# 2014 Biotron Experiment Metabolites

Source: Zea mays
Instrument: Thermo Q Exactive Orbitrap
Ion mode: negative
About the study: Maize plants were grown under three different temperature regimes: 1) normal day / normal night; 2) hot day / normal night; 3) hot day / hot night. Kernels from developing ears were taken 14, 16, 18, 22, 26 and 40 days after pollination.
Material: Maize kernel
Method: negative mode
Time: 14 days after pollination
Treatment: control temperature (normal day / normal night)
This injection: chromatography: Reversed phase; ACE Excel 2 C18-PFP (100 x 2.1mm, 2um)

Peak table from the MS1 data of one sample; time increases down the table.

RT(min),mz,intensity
2.01,368.9626,7.1e4
2.01,628.9909,6.5e4
2.01,358.9486,6.2e4
2.01,437.9685,5.7e4
2.01,449.9477,4.7e4
2.01,429.9898,4.3e4
2.02,310.9690,3.4e5
2.02,554.0780,1.9e5
2.02,125.0242,1.0e5
2.02,650.9732,9.6e4
2.02,407.0042,9.1e4
2.02,130.9985,8.6e4
2.02,425.9672,5.4e4
2.02,244.9384,5.3e4
2.02,391.0322,4.9e4
2.02,217.0158,3.0e5
2.02,635.0029,1.8e5
2.02,130.0509,9.3e4
2.02,275.9749,7.6e4
2.02,390.9442,6.5e4
2.02,127.0035,6.3e4
2.02,368.9344,4.8e4
2.02,230.9825,4.6e4
2.02,640.9718,4.4e4
2.03,426.9634,4.3e5
2.03,218.0152,3.6e5
2.03,613.0189,3.2e5
2.03,436.9664,2.6e5
2.03,448.9442,1.9e5
2.03,85.0286,1.6e5
2.03,435.9577,7.4e4
2.03,855.0254,6.7e4
2.03,642.9945,5.5e4
2.03,833.0458,1.0e5
2.03,139.0035,8.6e4
2.03,190.7484,5.5e4
2.03,621.0137,5.4e4
2.03,103.0398,5.1e4
2.04,96.9597,3.7e5
2.04,254.9898,3.7e5
